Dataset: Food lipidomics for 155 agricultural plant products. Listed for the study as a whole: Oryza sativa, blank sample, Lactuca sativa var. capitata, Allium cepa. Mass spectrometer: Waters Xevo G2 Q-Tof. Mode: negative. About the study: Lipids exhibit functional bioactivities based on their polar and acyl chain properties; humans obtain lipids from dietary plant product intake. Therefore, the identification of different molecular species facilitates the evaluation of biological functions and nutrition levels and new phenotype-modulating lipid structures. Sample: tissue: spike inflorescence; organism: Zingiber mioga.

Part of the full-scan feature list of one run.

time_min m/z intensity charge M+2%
2.56 603.4278 4.1e2 - -
2.57 675.4301 4.2e2 - -
2.57 160.8436 3.6e2 - -
2.57 446.2729 5.8e2 - -
2.57 649.3953 4.8e2 - -
2.57 720.4525 4.4e2 - -
2.57 813.4271 4.4e2 - -
2.58 575.1295 6.8e2 - -
2.59 162.8399 5.3e2 - -
2.59 134.0350 3.7e2 - -
2.59 815.4283 3.0e2 - -
2.59 384.2515 2.8e2 - -
2.60 829.4214 8.8e2 1 -
2.60 319.2224 3.5e2 - -
2.61 121.0387 5.5e2 - -
2.61 303.1942 4.2e2 - -
2.61 715.4347 6.5e2 - -
2.61 814.4416 4.0e2 - -
2.61 724.4660 3.7e2 - -
2.61 713.4463 3.6e2 - -
2.61 681.4357 2.7e2 - -
2.61 706.4296 8.5e2 - -
2.61 735.4674 6.9e2 - -
2.61 363.2160 4.0e2 - -
2.61 633.4051 3.7e2 - -
2.61 225.8015 3.1e2 - -
2.62 759.4426 5.0e2 - -
2.62 629.4447 3.1e2 - -
2.62 382.2254 2.9e2 - -
2.62 824.4980 2.9e2 - -
2.63 191.0184 3.8e2 - -
2.64 180.8383 1.1e3 - -
2.64 309.2098 7.9e2 - -
2.64 636.4259 5.3e2 - -
2.64 144.9237 3.1e2 - -
2.66 162.8405 4.2e2 - -
2.66 320.7100 3.6e2 - -
2.66 778.3188 3.2e2 - -
2.66 752.4171 2.7e2 - -
2.66 707.4273 7.3e2 - -
2.66 331.1888 4.8e2 - -
2.67 221.8405 7.9e2 - -
2.67 777.3994 5.6e2 - -
2.67 739.4622 4.3e2 - -
2.69 718.4613 8.2e2 - -
2.69 751.4136 3.9e2 - -
2.69 382.2303 7.0e2 - -
2.69 671.4624 5.5e2 - -
2.69 769.3774 3.7e2 - -
2.69 791.4889 3.1e2 - -
2.70 680.4305 7.1e2 - -
2.70 816.2665 3.8e2 - -
2.70 472.3388 3.8e2 - -
2.70 738.4487 3.7e2 - -
2.70 685.4480 2.8e2 - -
2.71 695.4681 7.4e2 - -
2.71 762.4924 5.5e2 - -
2.71 257.8203 4.5e2 - -
2.71 795.4163 8.7e2 - -
2.71 702.4421 6.5e2 - -
2.71 303.1968 5.4e2 - -
2.71 748.4761 3.4e2 - -
2.71 682.4354 3.3e2 - -
2.71 743.4637 3.0e2 - -
2.71 740.4729 3.9e2 - -
2.71 648.4261 3.0e2 - -
2.71 750.3917 2.9e2 - -
2.72 735.4610 5.9e2 - -
2.72 637.4282 5.2e2 - -
2.72 160.8427 3.5e2 - -
2.72 156.9800 3.2e2 - -
2.72 766.4975 3.1e2 - -
2.72 758.4614 2.6e2 - -
2.72 681.4264 1.0e3 - -
2.72 812.2784 5.2e2 - -
2.72 162.8364 3.1e2 - -
2.73 442.3325 1.1e3 - -
2.73 199.8085 8.9e2 - -
2.73 815.2840 5.1e2 - -
2.74 636.4362 8.3e2 - -
2.74 322.7179 3.4e2 - -
2.75 764.4588 3.8e2 - -
2.75 723.4572 4.2e2 - -
2.76 299.2021 3.6e2 - -
2.76 617.4142 1.1e3 - -
2.76 812.2663 8.2e2 - -
2.76 749.3993 5.8e2 - -
2.76 821.5195 4.7e2 - -
2.76 730.4062 4.4e2 - -
2.76 320.7180 3.3e2 - -
2.77 199.8050 9.9e2 - -
2.77 693.4301 8.0e2 - -
2.77 814.2761 6.4e2 - -
2.77 631.4054 4.7e2 - -
2.77 257.8158 5.2e2 - -
2.77 727.4663 4.6e2 - -
2.77 790.4729 4.0e2 - -
2.77 669.4364 3.8e2 - -
2.78 691.4273 5.3e2 - -
2.78 637.4435 4.9e2 - -
